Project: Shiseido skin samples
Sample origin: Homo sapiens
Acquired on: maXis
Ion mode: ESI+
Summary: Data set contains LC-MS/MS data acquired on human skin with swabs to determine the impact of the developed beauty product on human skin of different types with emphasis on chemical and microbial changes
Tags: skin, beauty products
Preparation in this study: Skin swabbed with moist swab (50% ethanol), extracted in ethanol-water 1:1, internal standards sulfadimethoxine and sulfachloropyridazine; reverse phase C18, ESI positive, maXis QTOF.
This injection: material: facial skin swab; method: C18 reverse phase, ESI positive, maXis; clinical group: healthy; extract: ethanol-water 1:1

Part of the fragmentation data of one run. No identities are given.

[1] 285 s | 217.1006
217.104: 100
204.587: 15
157.081: 9

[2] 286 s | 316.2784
280.265: 100
281.260: 28
250.251: 20
135.115: 16
304.920: 15
153.068: 13
264.237: 12
225.174: 10
260.247: 10
175.908: 9
279.087: 9
298.289: 9
149.056: 9
263.235: 9
279.245: 9
109.102: 8
214.213: 8
282.269: 8
253.118: 8
184.026: 8
251.252: 7
262.248: 7
225.146: 7

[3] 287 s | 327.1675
171.136: 100
315.005: 83
272.878: 72
255.107: 71
325.275: 67
189.043: 63
219.061: 59
264.118: 59
172.141: 55
259.874: 53
290.979: 50
308.919: 48
292.902: 46
307.112: 46
277.102: 42
265.179: 36
237.065: 32
291.199: 32
146.138: 31
325.218: 20
189.077: 11

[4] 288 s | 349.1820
349.187: 100
157.080: 18
167.069: 14
263.079: 14
236.894: 13
343.149: 12
272.895: 12
300.905: 11
321.387: 11
330.888: 10
269.921: 10
260.910: 10
233.070: 9
282.329: 9
202.107: 9
320.881: 9
154.054: 8
245.071: 8
154.035: 8
216.116: 8
236.050: 7
293.858: 7
176.062: 7
189.077: 7
206.989: 7
313.232: 7
123.111: 6
145.053: 6

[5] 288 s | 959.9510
959.965: 100
181.101: 18
871.979: 16
956.687: 16
665.924: 15
529.655: 15
843.729: 14
954.574: 14
664.249: 14
846.709: 14
899.790: 13
956.913: 12
531.191: 12
789.640: 12
958.000: 11
805.031: 10
758.619: 10
941.634: 10
469.146: 9
588.193: 9
488.856: 9
665.190: 9
280.261: 9
531.296: 9
770.566: 9
793.469: 7
724.453: 7
922.191: 7

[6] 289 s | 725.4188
725.428: 100
172.140: 1
451.802: 1
581.312: 1
280.262: 1
178.120: 1
493.299: 1
418.869: 1
517.902: 1
495.781: 1
259.116: 1
692.695: 1
680.548: 1
209.134: 1
247.132: 1
316.283: 1
546.401: 1
478.801: 1
503.272: 1
505.293: 1
722.469: 1
406.854: 1
618.765: 1
627.412: 1
406.016: 1

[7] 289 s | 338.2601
338.264: 100
303.190: 5
327.870: 4
240.974: 4
210.091: 4
133.084: 4
301.880: 4
308.916: 3
265.095: 3
269.922: 3
282.884: 3
168.071: 3
303.279: 3
319.109: 3
171.130: 2
318.937: 2
174.067: 2
147.120: 2
310.030: 1
258.064: 1

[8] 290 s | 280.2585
280.261: 100
278.242: 21
263.917: 17
250.255: 16
207.054: 12
193.944: 11
198.202: 10
202.948: 10
258.035: 9
227.103: 9
263.236: 9
112.074: 8
193.110: 8
224.908: 8
233.080: 8
250.956: 7
261.907: 7
205.034: 7
273.017: 6
206.933: 6
256.043: 5
245.886: 3
201.960: 2
266.222: 2

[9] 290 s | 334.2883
334.293: 100
102.053: 15
152.068: 14
299.899: 14
316.282: 14
103.078: 13
169.096: 11
322.128: 11
297.270: 10
250.861: 10
332.224: 10
298.923: 10
267.224: 10
298.277: 9
213.167: 9
137.054: 4

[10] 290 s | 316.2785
280.261: 100
298.272: 28
316.282: 23
250.252: 16
281.263: 16

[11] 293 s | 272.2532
254.246: 100
255.248: 23
224.238: 13
272.257: 13
240.930: 5

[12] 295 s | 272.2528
254.247: 100
255.252: 27
259.922: 18
244.080: 17
266.955: 14
202.951: 13
190.917: 13
196.916: 13
224.232: 12
254.281: 12
81.075: 12
250.927: 11
235.951: 9
226.987: 8

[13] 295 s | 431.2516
133.065: 100
298.138: 52
247.080: 37
181.085: 34
87.061: 33
134.072: 33
297.143: 30
133.094: 28
265.166: 27
202.101: 26
207.058: 26
401.877: 26
131.106: 24
151.096: 24
409.955: 23
415.209: 23
301.848: 23
123.079: 21
172.133: 21
288.928: 21
247.125: 20
135.012: 20
359.873: 20
310.905: 19
203.060: 19
114.053: 18
295.071: 18
349.219: 17

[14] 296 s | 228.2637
228.267: 100
209.037: 1
211.988: 1
205.005: 1
168.923: 1

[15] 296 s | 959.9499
757.332: 100
805.640: 88
533.735: 86
801.667: 78
550.971: 74
877.302: 74
211.094: 73
728.716: 70
368.855: 69
858.371: 69
775.101: 68
713.946: 65
603.700: 63
956.141: 62
854.665: 61
934.582: 61
599.351: 58
708.720: 58
470.476: 58
778.452: 58
789.022: 58
771.657: 52
950.020: 51
844.192: 48
330.154: 45
396.908: 44
824.613: 43
884.792: 42

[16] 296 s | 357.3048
254.245: 100
255.250: 29
357.308: 19
271.918: 14
311.875: 12
327.404: 10
345.666: 10
328.881: 9
202.948: 8
214.859: 8
355.272: 7
344.092: 7
291.116: 7
337.866: 6
294.294: 6
255.876: 6
306.958: 6
323.220: 6
320.375: 6
355.305: 6
221.028: 6
277.213: 6
341.287: 6
347.912: 5
342.186: 5
347.179: 5
255.297: 5
259.101: 5

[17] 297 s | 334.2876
316.284: 100
245.131: 49
137.057: 49
326.906: 47
263.237: 45
280.254: 44
286.186: 43
298.278: 39
233.953: 38
245.243: 35
246.157: 33
297.174: 33
178.016: 30
123.135: 26
250.250: 22
248.160: 14
315.180: 10
308.896: 9

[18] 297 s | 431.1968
133.063: 100
297.130: 38
279.110: 20
398.132: 19
295.165: 18
373.241: 17
379.851: 17
401.681: 16
416.503: 16
279.931: 16
368.871: 16
135.101: 15
81.033: 15
274.166: 15
219.108: 15
350.858: 14
399.123: 14
374.808: 14
167.079: 13
187.157: 13
413.330: 13
230.908: 12
133.127: 11
356.147: 11
429.237: 11
370.980: 11
202.923: 10
129.054: 10

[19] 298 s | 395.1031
365.062: 100
366.066: 32
378.924: 13
380.079: 12
207.132: 9
316.949: 8
361.244: 8
380.111: 8
362.391: 8
271.131: 7
135.039: 6
381.094: 6
269.949: 6
351.077: 6
393.213: 6
310.124: 6
310.920: 6
393.130: 5
163.161: 5
359.238: 5
378.069: 5
356.880: 5

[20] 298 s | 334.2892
316.289: 100
203.110: 86
324.394: 53
123.115: 41
207.880: 36
311.998: 33
318.106: 32
298.267: 24
237.127: 23
250.245: 17

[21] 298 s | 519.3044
519.312: 100
498.491: 21
103.075: 10
510.815: 6
395.992: 6
134.090: 5
501.334: 4
504.694: 4
446.308: 4
169.954: 4
371.068: 4
230.243: 4
507.510: 4
422.800: 4
238.131: 3
261.148: 3
498.976: 3
147.099: 3
404.479: 3
205.152: 3
253.163: 3
211.958: 3
459.474: 3
465.329: 3
481.315: 3
499.072: 3
511.018: 3
517.271: 3

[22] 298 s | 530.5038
395.113: 100
396.111: 26
528.320: 25
527.985: 16
441.820: 14
507.509: 14
512.002: 14
499.738: 12
469.960: 12
528.804: 12
471.892: 11
375.214: 11
432.935: 11
510.840: 10
147.099: 10
496.926: 10
234.932: 10
285.787: 9
309.178: 9
499.667: 9
432.804: 9
89.060: 9
428.803: 9
365.055: 8
410.440: 8
484.460: 8
339.939: 8
375.875: 8

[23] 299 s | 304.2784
268.261: 100
286.273: 82
109.098: 25
280.151: 20
302.262: 17
256.271: 14
176.079: 14
193.052: 13
209.065: 13
296.911: 13
166.011: 11
214.847: 10
149.128: 10
238.253: 9
230.934: 9
250.247: 9
107.084: 8
286.979: 8
192.094: 7
298.208: 6

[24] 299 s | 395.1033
395.109: 100
365.059: 32
393.233: 9
366.060: 8
350.350: 8
195.123: 8
393.067: 8
374.918: 8
336.882: 7
367.867: 6
379.310: 6
363.431: 6
381.085: 6
354.877: 5
117.091: 5
314.872: 5
149.127: 5
286.885: 4
383.059: 4
284.177: 4
380.082: 4
121.100: 4
285.132: 3
213.018: 2
390.387: 2

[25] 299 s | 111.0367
91.028: 100
97.028: 93
74.975: 63
109.027: 59
100.033: 42

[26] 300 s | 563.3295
563.335: 100
439.886: 19
351.832: 15
541.477: 15
405.038: 14
344.325: 13
271.923: 13
451.173: 13
149.127: 12
308.905: 12
468.327: 12
419.049: 11
527.802: 11
252.872: 11
428.872: 11
506.303: 11
321.104: 10
412.818: 10
238.057: 9
458.816: 9
369.895: 9
543.069: 9
467.837: 9
147.099: 9
560.318: 7
538.979: 7
542.003: 7
217.072: 7

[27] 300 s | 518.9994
507.496: 100
498.496: 30
397.899: 20
466.467: 20
247.957: 19
434.845: 19
109.068: 19
511.506: 18
513.836: 17
357.260: 17
231.149: 16
499.019: 16
517.272: 16
508.490: 16
174.145: 16
211.952: 15
97.029: 15
415.489: 15
506.009: 15
209.121: 15
395.318: 14
326.857: 14
481.809: 14
510.565: 14
375.968: 13
395.483: 13
360.376: 13
396.349: 13

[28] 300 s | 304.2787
286.274: 100
256.259: 78
268.274: 73
287.273: 43
264.948: 41
113.058: 40
95.085: 35
302.300: 32
251.242: 29
145.012: 26
278.931: 18

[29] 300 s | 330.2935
294.275: 100
264.269: 31
312.288: 26
255.252: 26
295.280: 26
292.264: 22
274.254: 18
276.268: 17
247.148: 13
247.876: 13
248.138: 11
308.904: 11
238.862: 10
260.820: 10
97.107: 10
310.985: 10
313.290: 10
276.906: 9
262.247: 9
112.074: 9
312.358: 8
260.245: 8
313.191: 8
274.875: 7
272.888: 7
264.957: 7
305.126: 7
312.920: 7

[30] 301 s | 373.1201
343.079: 100
371.216: 36
300.869: 34
286.881: 30
313.014: 27
281.933: 26
300.077: 23
344.085: 23
271.053: 22
315.079: 22
327.912: 21
189.068: 20
273.330: 20
325.091: 20
338.303: 19
177.041: 18
202.107: 18
191.175: 15
284.071: 15
282.055: 14
313.208: 13
368.867: 13
299.083: 11
222.938: 5
269.125: 5

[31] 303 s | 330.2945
294.279: 100
327.954: 28
233.064: 22
312.287: 21
308.384: 20
189.056: 19
292.888: 18
313.276: 18
95.084: 16
307.909: 15
315.253: 14
310.919: 13
146.103: 12
294.916: 11
314.771: 5

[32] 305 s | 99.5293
97.020: 100
87.003: 87
77.998: 55
97.051: 13
91.951: 9

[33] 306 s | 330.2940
294.276: 100
295.282: 27
312.285: 19
264.266: 17
211.204: 8
313.290: 7
292.266: 7
312.915: 7
232.924: 7
172.953: 7
274.255: 6
276.891: 5
163.072: 5
296.266: 4
277.255: 4
265.276: 4
248.938: 4

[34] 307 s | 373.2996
254.246: 100
373.304: 67
255.248: 16

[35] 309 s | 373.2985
373.304: 100
254.247: 95
255.248: 21
348.046: 5
120.064: 5
233.188: 5
354.221: 5
151.095: 4
346.218: 4
264.842: 4
220.026: 4

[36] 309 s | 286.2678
268.262: 100
269.268: 20
238.253: 12
230.929: 5
106.049: 4

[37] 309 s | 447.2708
447.268: 100
103.074: 46
133.086: 46
445.267: 40
443.067: 38
235.906: 35
422.827: 32
297.128: 32
224.107: 29
357.231: 29
163.153: 28
427.067: 28
349.354: 28
351.403: 28
327.875: 27
199.171: 26
208.058: 25
226.894: 24
295.835: 24
177.109: 23
101.094: 23
321.174: 23
299.904: 22
436.524: 22
387.872: 21
262.918: 21
445.369: 21
343.864: 21

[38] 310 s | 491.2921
491.298: 100
103.073: 36
117.093: 29
133.088: 26
387.327: 22
245.084: 19
455.497: 19
447.257: 17
184.069: 17
488.779: 16
430.343: 16
452.374: 16
259.194: 15
374.813: 15
489.322: 15
351.819: 14
488.280: 14
405.846: 14
285.111: 13
341.856: 13
412.347: 13
465.257: 13
192.127: 13
191.123: 12
457.829: 12
147.099: 12
171.136: 12
471.334: 12

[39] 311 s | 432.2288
415.210: 100
119.085: 56
281.138: 27
416.214: 26
147.063: 22
300.112: 19
135.079: 18
120.088: 15
133.084: 8
89.057: 7
147.108: 7
186.089: 6
347.381: 6
234.080: 6
117.090: 6
282.138: 6
372.194: 6
181.076: 5
133.067: 5
233.077: 5
144.958: 5
384.284: 5
291.114: 5
168.111: 5
275.036: 5
364.000: 4
156.090: 4
119.141: 4

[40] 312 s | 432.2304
135.081: 100
119.085: 92
415.215: 87
281.132: 56
416.214: 37
120.089: 35
300.115: 26
129.053: 22
298.273: 19
389.335: 14
108.089: 14
404.828: 13
367.159: 13
107.080: 13
342.175: 13
363.365: 12
233.078: 12
429.965: 12
430.219: 12
299.267: 11
133.097: 11
207.095: 11
364.059: 11
101.062: 11
297.948: 10
353.869: 10
419.653: 10
254.239: 10

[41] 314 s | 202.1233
162.041: 100
193.195: 58
182.113: 55
177.982: 50
95.085: 50
97.101: 48
200.126: 44
144.034: 43
180.055: 40
111.985: 36
159.970: 31

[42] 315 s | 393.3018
393.307: 100
335.301: 14
268.263: 11
126.052: 9
373.213: 8
336.299: 6
290.239: 6
309.125: 4
391.243: 4
161.120: 4
356.837: 4
126.135: 4
204.010: 4
269.263: 4
131.088: 4
388.807: 3
209.152: 3
362.192: 3
383.697: 3
199.167: 3
285.353: 3
391.318: 3
290.327: 3
217.136: 3
288.253: 3
310.228: 3
199.021: 3
149.015: 2

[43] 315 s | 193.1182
176.979: 100
162.043: 46
121.050: 44
185.099: 43
174.973: 37
160.038: 35
147.112: 34
186.963: 33
167.067: 26
109.092: 25
169.955: 21
133.928: 18

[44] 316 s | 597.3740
117.091: 100
103.075: 99
147.098: 64
133.086: 63
161.116: 53
89.059: 49
177.110: 29
131.107: 28
191.126: 27
175.131: 26
235.155: 26
595.330: 23
205.142: 21
101.061: 20
249.166: 18
221.138: 16
279.178: 13
403.231: 12
222.153: 11
219.157: 11
231.137: 11
564.342: 11
209.124: 10
563.335: 10
194.125: 10
479.279: 9
148.103: 9
247.152: 9

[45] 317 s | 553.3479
103.075: 100
147.099: 81
117.091: 76
133.085: 70
161.115: 65
191.128: 40
131.106: 39
177.108: 26
221.135: 23
175.137: 22
391.225: 20
237.174: 19
129.089: 18
89.059: 16
189.123: 16
135.103: 16
216.139: 15
255.148: 14
101.060: 14
148.106: 13
323.210: 13
87.081: 12
219.155: 12
262.146: 12
117.135: 12
165.097: 12
233.163: 12
439.279: 12

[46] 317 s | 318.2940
318.298: 100
300.287: 8
316.311: 8
207.102: 8
234.903: 8
281.256: 7
232.933: 7
189.044: 7
200.171: 6
205.917: 6
90.058: 6
234.070: 6
106.048: 6
254.282: 5
252.275: 5
227.061: 5
297.896: 5
307.099: 5
275.130: 5
316.336: 5
199.172: 4
259.261: 3
283.272: 1

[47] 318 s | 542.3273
542.334: 100
117.090: 13
103.076: 10
539.855: 9
539.331: 8
89.059: 8
133.083: 7
540.341: 6
191.125: 6
147.102: 4
161.116: 3
177.108: 3
216.133: 3
131.107: 3
87.086: 3
235.088: 3
213.106: 2
267.165: 2
507.313: 2
143.105: 2
249.173: 2
187.135: 2
502.010: 2
289.184: 2
495.882: 2
533.322: 2
199.102: 2
257.140: 2

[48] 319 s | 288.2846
288.288: 100
226.211: 36
270.279: 35
253.278: 13
248.130: 11
271.278: 11
227.215: 11
268.926: 8
240.270: 8
278.917: 7
259.041: 7
169.146: 7
95.098: 7
235.112: 6
264.919: 6
230.938: 6
257.920: 6
97.097: 6
259.966: 5
252.265: 5
259.090: 5
275.898: 4
217.871: 2

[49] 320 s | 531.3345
103.074: 100
117.089: 60
147.100: 44
133.085: 34
177.109: 29
131.106: 23
101.061: 21
161.119: 21
221.144: 17
529.303: 16
279.180: 16
118.092: 14
85.062: 13
223.157: 12
175.131: 12
205.140: 11
359.204: 11
398.704: 10
245.240: 10
515.393: 10
199.087: 10
488.951: 10
343.208: 10
131.067: 10
407.868: 9
381.243: 9
160.109: 9
361.851: 9

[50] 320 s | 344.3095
308.293: 100
344.312: 37
326.305: 30
278.282: 24
309.296: 20
342.359: 9
225.222: 6
327.300: 6
306.277: 5
270.276: 5
125.130: 5
307.300: 5
290.277: 4

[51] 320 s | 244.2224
227.200: 100
232.928: 47
207.055: 43
189.022: 36
226.213: 30
